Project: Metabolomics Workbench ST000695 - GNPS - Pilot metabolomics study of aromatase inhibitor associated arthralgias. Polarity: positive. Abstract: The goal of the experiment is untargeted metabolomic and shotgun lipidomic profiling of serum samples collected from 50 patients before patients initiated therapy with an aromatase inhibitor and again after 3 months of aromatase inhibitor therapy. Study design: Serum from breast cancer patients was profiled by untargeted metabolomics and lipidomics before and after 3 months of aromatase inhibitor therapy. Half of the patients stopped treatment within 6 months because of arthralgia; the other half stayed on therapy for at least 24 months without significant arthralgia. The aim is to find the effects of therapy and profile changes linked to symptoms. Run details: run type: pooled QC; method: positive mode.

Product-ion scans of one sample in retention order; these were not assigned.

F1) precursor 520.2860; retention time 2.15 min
VERY STRONG (> 50 %) at m/z 503.2551.
STRONG (20–50 %) at m/z 313.1207 / 447.1927.
MEDIUM (5–20 %) at m/z 184.0745 / 520.2845.
WEAK (≤ 5 %) at m/z 369.1797 / 502.3231.

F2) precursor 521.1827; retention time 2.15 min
VERY STRONG (> 50 %) at m/z 465.1779 / 504.2569.
STRONG (20–50 %) at m/z 59.0630 / 259.0125 / 521.1859.
MEDIUM (5–20 %) at m/z 184.0732 / 195.0375 / 213.0523 / 313.1229 / 314.1211 / 401.2000 / 448.1955 / 473.2604 / 503.2549 / 503.4046 / 510.3586.
WEAK (≤ 5 %) at m/z 147.0168 / 185.0806 / 409.1122.

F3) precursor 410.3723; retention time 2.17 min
VERY STRONG (> 50 %) at m/z 59.0641 / 149.0242 / 410.3739.
STRONG (20–50 %) at m/z 393.2306.
MEDIUM (5–20 %) at m/z 71.0888 / 115.0787 / 121.0294 / 167.0323 / 375.2523 / 393.2127 / 393.2569.

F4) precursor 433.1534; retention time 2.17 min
VERY STRONG (> 50 %) at m/z 433.1538.
STRONG (20–50 %) at m/z 377.0924.
MEDIUM (5–20 %) at m/z 215.1435 / 223.0521 / 271.2060 / 279.1143 / 321.0281 / 335.1765.
WEAK (≤ 5 %) at m/z 57.0733 / 147.0209 / 147.1161 / 159.0813 / 213.1634 / 241.0594 / 243.1746 / 244.9993.

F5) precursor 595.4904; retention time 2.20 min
VERY STRONG (> 50 %) at m/z 559.4779 / 560.4711 / 577.4809 / 595.4854.
STRONG (20–50 %) at m/z 184.0726 / 498.0810 / 542.4608.
MEDIUM (5–20 %) at m/z 279.2328 / 291.2617 / 316.1977 / 391.3664 / 405.3752 / 435.3472 / 447.3843 / 482.0454 / 493.3065 / 524.4602 / 535.1773 / 535.2684 / 535.3624 / 539.1053 / 578.4810.

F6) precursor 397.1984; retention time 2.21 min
VERY STRONG (> 50 %) at m/z 397.1992.
STRONG (20–50 %) at m/z 119.0862.
MEDIUM (5–20 %) at m/z 91.0574 / 149.0270 / 150.0280 / 263.1244 / 287.1441 / 352.3186 / 380.3323.
WEAK (≤ 5 %) at m/z 133.0663 / 133.1082 / 175.0152 / 195.0376 / 196.1207 / 197.1221 / 256.9693 / 277.1076 / 296.1897 / 335.2898 / 380.1946 / 380.2249 / 380.2469.

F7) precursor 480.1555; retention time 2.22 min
VERY STRONG (> 50 %) at m/z 223.0634 / 281.0516 / 297.0821.
STRONG (20–50 %) at m/z 207.0323 / 355.0693 / 371.1006 / 463.1311.
MEDIUM (5–20 %) at m/z 149.0448 / 167.0542 / 225.0438 / 265.0190 / 266.9989 / 299.0628 / 429.0848 / 445.1172 / 480.1587.
WEAK (≤ 5 %) at m/z 209.0088 / 341.0228.

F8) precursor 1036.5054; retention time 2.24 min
VERY STRONG (> 50 %) at m/z 531.2749.
STRONG (20–50 %) at m/z 548.3006 / 1036.5126.
MEDIUM (5–20 %) at m/z 397.2022.

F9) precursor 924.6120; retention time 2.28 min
VERY STRONG (> 50 %) at m/z 377.3263 / 394.3544.
STRONG (20–50 %) at m/z 195.1220.
MEDIUM (5–20 %) at m/z 924.6135.

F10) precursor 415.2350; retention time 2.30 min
VERY STRONG (> 50 %) at m/z 295.1947.
STRONG (20–50 %) at m/z 313.2049 / 355.2169.
MEDIUM (5–20 %) at m/z 373.2250.
WEAK (≤ 5 %) at m/z 119.0863 / 331.2149.

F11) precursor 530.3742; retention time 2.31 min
VERY STRONG (> 50 %) at m/z 530.3665.
STRONG (20–50 %) at m/z 471.2853.
MEDIUM (5–20 %) at m/z 274.2765 / 341.3056.
WEAK (≤ 5 %) at m/z 347.3150.

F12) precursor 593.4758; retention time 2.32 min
VERY STRONG (> 50 %) at m/z 593.4741.
STRONG (20–50 %) at m/z 558.4559.
MEDIUM (5–20 %) at m/z 399.3089 / 552.4366 / 557.4561 / 575.4617 / 576.4677.
WEAK (≤ 5 %) at m/z 277.0268 / 277.2181 / 279.2305 / 280.2421 / 295.1947 / 296.1962 / 339.2599 / 403.3525 / 462.3672 / 473.2411 / 473.2610 / 491.2492 / 533.2722 / 533.3559 / 540.4474.

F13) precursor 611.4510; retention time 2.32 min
VERY STRONG (> 50 %) at m/z 295.1948 / 551.4319 / 576.4700.
STRONG (20–50 %) at m/z 313.2059 / 558.4567 / 594.4787.
MEDIUM (5–20 %) at m/z 279.2300 / 280.2334 / 355.2179 / 404.3639 / 540.4398 / 569.4472.
WEAK (≤ 5 %) at m/z 575.4710.

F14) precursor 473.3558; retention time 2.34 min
VERY STRONG (> 50 %) at m/z 473.3589.
MEDIUM (5–20 %) at m/z 59.0639 / 195.0372 / 217.0170 / 295.1985 / 313.2026 / 355.2031 / 413.2609.
WEAK (≤ 5 %) at m/z 116.9655 / 217.0339 / 279.0987 / 353.1540 / 395.2153.

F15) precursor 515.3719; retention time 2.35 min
VERY STRONG (> 50 %) at m/z 515.3709.
MEDIUM (5–20 %) at m/z 247.1678 / 265.1765 / 273.1807 / 291.1895.
WEAK (≤ 5 %) at m/z 59.0604 / 200.1670 / 217.1913 / 259.0586 / 259.0995 / 263.1601 / 321.1940 / 321.2334 / 323.2240 / 429.1825 / 434.4026 / 452.4095 / 452.4232 / 462.4033 / 480.3986 / 498.4169 / 513.7169.

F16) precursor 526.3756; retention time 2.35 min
VERY STRONG (> 50 %) at m/z 526.3764.
STRONG (20–50 %) at m/z 184.0734.
MEDIUM (5–20 %) at m/z 185.0773 / 186.0782 / 509.1855.
WEAK (≤ 5 %) at m/z 125.0012 / 327.2017 / 508.3679.

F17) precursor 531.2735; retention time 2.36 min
VERY STRONG (> 50 %) at m/z 531.2721.
STRONG (20–50 %) at m/z 119.0864.
MEDIUM (5–20 %) at m/z 133.0652 / 411.1826.
WEAK (≤ 5 %) at m/z 235.1484 / 243.1075 / 263.1292 / 307.1244 / 397.2019 / 472.2881 / 472.3116.

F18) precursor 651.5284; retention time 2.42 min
VERY STRONG (> 50 %) at m/z 184.0730 / 651.5281.
STRONG (20–50 %) at m/z 185.0776.
MEDIUM (5–20 %) at m/z 59.0634 / 606.1709.
WEAK (≤ 5 %) at m/z 457.3039 / 593.4734 / 617.4688.

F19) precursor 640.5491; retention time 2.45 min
VERY STRONG (> 50 %) at m/z 640.5483.
STRONG (20–50 %) at m/z 543.3453.
MEDIUM (5–20 %) at m/z 279.2304 / 297.2388 / 489.1801 / 525.3611 / 577.4767 / 580.2964 / 595.4889.
WEAK (≤ 5 %) at m/z 104.1071 / 282.0015 / 315.2552 / 391.3566 / 459.2253 / 506.3601 / 525.3833 / 559.4526 / 559.4800 / 605.4902 / 623.2715 / 623.2991 / 623.3364.

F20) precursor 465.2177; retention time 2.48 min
VERY STRONG (> 50 %) at m/z 235.1478 / 331.1459.
STRONG (20–50 %) at m/z 220.1251.
MEDIUM (5–20 %) at m/z 223.1459 / 225.0680 / 237.1641 / 251.1366 / 281.1046 / 465.2245.
WEAK (≤ 5 %) at m/z 119.0876 / 131.0869 / 197.0747 / 208.1223 / 313.1404.

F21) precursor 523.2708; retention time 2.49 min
VERY STRONG (> 50 %) at m/z 523.2694.
STRONG (20–50 %) at m/z 184.0742 / 403.2161.
MEDIUM (5–20 %) at m/z 59.0636 / 104.1071 / 185.0759 / 463.2178 / 481.2346 / 505.3427 / 505.4178.
WEAK (≤ 5 %) at m/z 105.1108 / 195.0374 / 220.1224 / 235.1494 / 319.2570 / 331.1664 / 436.1693 / 469.4051 / 487.4212 / 505.4368 / 506.2924 / 506.3607.

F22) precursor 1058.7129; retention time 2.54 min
VERY STRONG (> 50 %) at m/z 1058.7195.
STRONG (20–50 %) at m/z 1047.7354.
MEDIUM (5–20 %) at m/z 524.3715.
WEAK (≤ 5 %) at m/z 487.2768 / 525.3707 / 546.3517 / 562.3193 / 1055.3142.

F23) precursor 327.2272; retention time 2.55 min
VERY STRONG (> 50 %) at m/z 327.2279.
MEDIUM (5–20 %) at m/z 98.9817 / 152.0611 / 215.0208.
WEAK (≤ 5 %) at m/z 62.0618 / 77.0390.

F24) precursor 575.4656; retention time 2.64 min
VERY STRONG (> 50 %) at m/z 557.4603 / 575.4659.
STRONG (20–50 %) at m/z 515.2358.
MEDIUM (5–20 %) at m/z 277.2162 / 403.3557 / 425.3304 / 461.3616 / 475.3833 / 539.4420 / 543.3987.
WEAK (≤ 5 %) at m/z 232.9841 / 305.2513 / 319.2621 / 389.3401 / 399.3355 / 425.3537 / 449.3640 / 461.3910 / 539.4695.

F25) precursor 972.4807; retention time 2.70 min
VERY STRONG (> 50 %) at m/z 637.3051.
STRONG (20–50 %) at m/z 654.3308.
MEDIUM (5–20 %) at m/z 581.2417 / 972.4821.

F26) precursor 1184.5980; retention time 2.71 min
VERY STRONG (> 50 %) at m/z 531.2744.
STRONG (20–50 %) at m/z 1184.5970.
MEDIUM (5–20 %) at m/z 548.2977.
WEAK (≤ 5 %) at m/z 397.2022 / 637.3062.

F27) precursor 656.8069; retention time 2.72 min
VERY STRONG (> 50 %) at m/z 639.3109.
STRONG (20–50 %) at m/z 583.2488 / 637.3048.
MEDIUM (5–20 %) at m/z 527.1865 / 581.2405 / 582.2462 / 656.8080.
WEAK (≤ 5 %) at m/z 526.1822.

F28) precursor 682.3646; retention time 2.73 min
VERY STRONG (> 50 %) at m/z 682.3621.
STRONG (20–50 %) at m/z 637.3032.
MEDIUM (5–20 %) at m/z 581.2424.
WEAK (≤ 5 %) at m/z 525.1802.

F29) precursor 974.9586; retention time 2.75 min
VERY STRONG (> 50 %) at m/z 637.3051 / 659.2863 / 974.9604.
STRONG (20–50 %) at m/z 638.3093 / 639.3131.
MEDIUM (5–20 %) at m/z 581.2405 / 640.3116 / 654.3325 / 655.3325.
WEAK (≤ 5 %) at m/z 582.2457 / 656.3339.

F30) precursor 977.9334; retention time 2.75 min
VERY STRONG (> 50 %) at m/z 659.2892 / 977.9406.
STRONG (20–50 %) at m/z 660.2894.
MEDIUM (5–20 %) at m/z 637.3007.

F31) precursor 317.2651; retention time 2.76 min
VERY STRONG (> 50 %) at m/z 256.9662.
STRONG (20–50 %) at m/z 196.9393 / 281.2453 / 282.2570 / 300.2528.
MEDIUM (5–20 %) at m/z 83.0908 / 136.9362 / 165.1681 / 245.2250 / 299.2515 / 300.1318.
WEAK (≤ 5 %) at m/z 264.2523.

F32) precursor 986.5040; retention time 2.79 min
VERY STRONG (> 50 %) at m/z 637.3017 / 682.3640.
STRONG (20–50 %) at m/z 986.4974.
MEDIUM (5–20 %) at m/z 581.2452 / 638.3128 / 639.3176 / 654.3318 / 654.3563 / 656.3327 / 659.2928 / 792.1803 / 792.2137.

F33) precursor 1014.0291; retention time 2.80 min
VERY STRONG (> 50 %) at m/z 637.3116 / 638.3115 / 736.4163.
STRONG (20–50 %) at m/z 637.2879 / 659.2888 / 682.3588 / 737.4117 / 975.4354 / 1014.0263.
MEDIUM (5–20 %) at m/z 100.1133 / 376.3254 / 581.2506 / 599.4684 / 654.3414 / 655.3300 / 695.3477 / 696.3605 / 733.9214 / 736.3580 / 737.4358 / 975.4037 / 975.4645.

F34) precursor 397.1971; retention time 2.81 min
VERY STRONG (> 50 %) at m/z 119.0858 / 397.1996.
STRONG (20–50 %) at m/z 263.1290.
MEDIUM (5–20 %) at m/z 133.0673 / 135.0822 / 149.0248 / 150.0255 / 256.9614 / 337.2956 / 380.2221.
WEAK (≤ 5 %) at m/z 113.1347 / 114.1406 / 171.1164 / 216.9498 / 277.0155 / 337.0954.

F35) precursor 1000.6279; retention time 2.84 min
VERY STRONG (> 50 %) at m/z 347.3162 / 364.3438.
STRONG (20–50 %) at m/z 151.0971 / 1000.6414.
WEAK (≤ 5 %) at m/z 637.3089.

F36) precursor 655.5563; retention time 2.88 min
VERY STRONG (> 50 %) at m/z 638.3082.
STRONG (20–50 %) at m/z 582.2452.
MEDIUM (5–20 %) at m/z 526.1812 / 581.2425.

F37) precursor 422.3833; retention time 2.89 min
VERY STRONG (> 50 %) at m/z 319.2833.
STRONG (20–50 %) at m/z 405.3556 / 422.3846.
MEDIUM (5–20 %) at m/z 89.0611 / 133.0878 / 151.0956 / 195.0356.
WEAK (≤ 5 %) at m/z 257.2474.

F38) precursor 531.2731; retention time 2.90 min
VERY STRONG (> 50 %) at m/z 119.0857 / 531.2738.
MEDIUM (5–20 %) at m/z 133.0645 / 263.1263 / 397.2018 / 411.1801.
WEAK (≤ 5 %) at m/z 235.1481 / 307.1189.

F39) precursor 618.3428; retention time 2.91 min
VERY STRONG (> 50 %) at m/z 531.2710 / 618.3431.
MEDIUM (5–20 %) at m/z 88.0770 / 119.0867 / 133.0652 / 235.1508 / 263.1250 / 338.2402 / 397.1970.
WEAK (≤ 5 %) at m/z 307.1107 / 337.2288 / 337.2377 / 339.2448 / 340.2496 / 601.5308.

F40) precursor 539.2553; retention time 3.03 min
VERY STRONG (> 50 %) at m/z 539.2521.
STRONG (20–50 %) at m/z 159.0804 / 483.1881.
MEDIUM (5–20 %) at m/z 175.0135 / 184.0730 / 185.0751 / 231.0781 / 253.1252 / 371.1031 / 521.3828 / 522.4180 / 522.4321.
WEAK (≤ 5 %) at m/z 104.1091 / 107.0480 / 131.0848 / 281.0504 / 355.0671 / 356.3198 / 357.0668 / 357.0813 / 504.4194 / 522.3329.

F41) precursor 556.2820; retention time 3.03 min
VERY STRONG (> 50 %) at m/z 357.0678 / 373.0991 / 539.2549.
STRONG (20–50 %) at m/z 355.0687 / 371.1001 / 372.1005.
MEDIUM (5–20 %) at m/z 159.0802 / 207.0317 / 223.0629 / 224.0652 / 225.0601 / 266.9989 / 268.9969 / 281.0509 / 282.0534 / 283.0486 / 299.0781 / 356.0707 / 483.1907 / 521.1362 / 539.1474.

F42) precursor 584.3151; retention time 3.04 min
VERY STRONG (> 50 %) at m/z 539.2547 / 584.3127.
STRONG (20–50 %) at m/z 373.1011.
MEDIUM (5–20 %) at m/z 159.0809 / 231.0777 / 357.0655 / 371.1058 / 483.1925 / 549.4423 / 567.4552.
WEAK (≤ 5 %) at m/z 195.0362 / 355.0775 / 371.2222.

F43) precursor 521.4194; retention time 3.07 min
VERY STRONG (> 50 %) at m/z 521.4214.
STRONG (20–50 %) at m/z 283.0499 / 505.1076.
MEDIUM (5–20 %) at m/z 59.0631 / 121.0990 / 147.0622 / 327.2540 / 387.3210 / 503.4302 / 504.4101.

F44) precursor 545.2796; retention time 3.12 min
VERY STRONG (> 50 %) at m/z 435.1705.
STRONG (20–50 %) at m/z 229.0034 / 545.2794.
MEDIUM (5–20 %) at m/z 183.0431 / 379.1049.

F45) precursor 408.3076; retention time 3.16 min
VERY STRONG (> 50 %) at m/z 221.1749 / 250.1780 / 408.3094.
STRONG (20–50 %) at m/z 266.1721 / 362.3017 / 406.2942.
MEDIUM (5–20 %) at m/z 81.0205 / 149.0225 / 164.1046 / 178.1198 / 195.1233 / 206.1501 / 220.1691 / 222.1829 / 391.2822 / 391.3444.
WEAK (≤ 5 %) at m/z 192.1373 / 248.1589 / 249.1659.

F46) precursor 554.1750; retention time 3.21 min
VERY STRONG (> 50 %) at m/z 355.0702 / 371.1006.
STRONG (20–50 %) at m/z 223.0634 / 554.1745.
MEDIUM (5–20 %) at m/z 207.0329 / 266.9997 / 281.0509 / 297.0811 / 537.1549.
WEAK (≤ 5 %) at m/z 225.0444 / 341.0161.

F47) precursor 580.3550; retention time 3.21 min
VERY STRONG (> 50 %) at m/z 195.0349 / 562.4911.
STRONG (20–50 %) at m/z 539.2271 / 545.4457 / 563.4623 / 580.3509.
MEDIUM (5–20 %) at m/z 59.0622 / 329.0356 / 476.0099 / 520.2625 / 526.4622 / 527.4462 / 539.2092 / 544.4709 / 545.5071.
WEAK (≤ 5 %) at m/z 116.9671 / 195.0749 / 269.2146 / 355.0687.

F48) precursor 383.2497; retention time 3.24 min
VERY STRONG (> 50 %) at m/z 323.2259.
STRONG (20–50 %) at m/z 341.2365 / 383.2535.
WEAK (≤ 5 %) at m/z 359.2466.

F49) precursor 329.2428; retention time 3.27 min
VERY STRONG (> 50 %) at m/z 329.2435.
MEDIUM (5–20 %) at m/z 312.3287.
WEAK (≤ 5 %) at m/z 252.9951.

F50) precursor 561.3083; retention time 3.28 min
VERY STRONG (> 50 %) at m/z 217.0177 / 561.3090.
MEDIUM (5–20 %) at m/z 367.2830 / 501.2713.
WEAK (≤ 5 %) at m/z 544.3949.

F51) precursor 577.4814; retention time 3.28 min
VERY STRONG (> 50 %) at m/z 517.2523 / 559.4672 / 577.4769.
STRONG (20–50 %) at m/z 541.4564.
MEDIUM (5–20 %) at m/z 232.9803 / 250.9890 / 293.0078 / 405.3711 / 419.3861 / 435.3562 / 449.3690 / 532.2720 / 535.2620.
WEAK (≤ 5 %) at m/z 265.2129 / 311.0184.

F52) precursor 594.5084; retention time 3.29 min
VERY STRONG (> 50 %) at m/z 559.4682 / 577.4783.
MEDIUM (5–20 %) at m/z 279.2297 / 405.3714 / 419.3910 / 523.4528 / 541.4602.
WEAK (≤ 5 %) at m/z 449.3564.

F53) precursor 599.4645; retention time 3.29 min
VERY STRONG (> 50 %) at m/z 599.4608.
STRONG (20–50 %) at m/z 219.1736 / 220.1773.
MEDIUM (5–20 %) at m/z 221.1801 / 546.4943 / 582.3764.
WEAK (≤ 5 %) at m/z 564.5035.

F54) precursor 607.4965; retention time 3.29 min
VERY STRONG (> 50 %) at m/z 323.2274 / 607.4931.
STRONG (20–50 %) at m/z 341.2357.
MEDIUM (5–20 %) at m/z 547.2321.
WEAK (≤ 5 %) at m/z 359.2347.

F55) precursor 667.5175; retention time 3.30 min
VERY STRONG (> 50 %) at m/z 667.5188.
STRONG (20–50 %) at m/z 323.2250 / 607.4960.
MEDIUM (5–20 %) at m/z 309.2120 / 341.2350 / 383.2450.
WEAK (≤ 5 %) at m/z 327.2203 / 625.5100 / 626.1011.

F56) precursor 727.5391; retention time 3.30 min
VERY STRONG (> 50 %) at m/z 667.5162.
STRONG (20–50 %) at m/z 443.2679.
MEDIUM (5–20 %) at m/z 309.2100 / 323.2249 / 341.2369 / 383.2526 / 607.4944 / 727.5350.

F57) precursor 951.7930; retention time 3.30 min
VERY STRONG (> 50 %) at m/z 667.5154.
MEDIUM (5–20 %) at m/z 607.4985 / 891.7670 / 951.7847.
WEAK (≤ 5 %) at m/z 685.5269.

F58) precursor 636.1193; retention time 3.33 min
VERY STRONG (> 50 %) at m/z 525.0115 / 541.0450 / 601.0793 / 636.1161.
STRONG (20–50 %) at m/z 384.9517 / 446.9637 / 462.9994 / 619.0941.
MEDIUM (5–20 %) at m/z 135.0614 / 197.0770 / 259.0921 / 386.9296 / 388.9812 / 451.0020 / 464.9755 / 481.0037 / 523.0357 / 535.2137 / 535.2475.
WEAK (≤ 5 %) at m/z 402.9601 / 508.9917 / 543.0253.

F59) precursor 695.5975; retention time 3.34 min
VERY STRONG (> 50 %) at m/z 351.3091.
STRONG (20–50 %) at m/z 635.4638 / 695.5999.
MEDIUM (5–20 %) at m/z 59.0638 / 217.0187 / 350.2996 / 350.3137 / 411.0462 / 580.5141 / 580.5397.

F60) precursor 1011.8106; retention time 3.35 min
VERY STRONG (> 50 %) at m/z 667.5152 / 1011.8101.
MEDIUM (5–20 %) at m/z 727.5522 / 951.7902.
WEAK (≤ 5 %) at m/z 727.5256.

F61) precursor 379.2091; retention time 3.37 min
VERY STRONG (> 50 %) at m/z 149.0260 / 217.0150 / 251.2046 / 326.2353 / 344.2479 / 362.2549.
STRONG (20–50 %) at m/z 250.0845 / 280.0964 / 308.2218.
MEDIUM (5–20 %) at m/z 76.0414 / 149.1285 / 195.0314 / 214.9596 / 233.1845 / 249.0752 / 256.9595 / 258.9406 / 280.2237 / 317.2871 / 338.2062 / 356.2134 / 361.3071.

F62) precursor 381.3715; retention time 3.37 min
VERY STRONG (> 50 %) at m/z 195.0387 / 260.9560 / 381.3752.
STRONG (20–50 %) at m/z 115.0886 / 149.0182 / 232.9940 / 252.0479 / 278.9713 / 303.9753 / 323.2393.
MEDIUM (5–20 %) at m/z 81.0720 / 181.1574 / 195.0490 / 269.1986 / 306.1803 / 321.2285 / 323.2191 / 363.3582.
WEAK (≤ 5 %) at m/z 95.0905 / 116.9704 / 121.1015.

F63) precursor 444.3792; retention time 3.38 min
VERY STRONG (> 50 %) at m/z 59.0630 / 444.3796.
MEDIUM (5–20 %) at m/z 323.2258 / 324.2298 / 384.2501.
WEAK (≤ 5 %) at m/z 341.2386 / 342.2323.
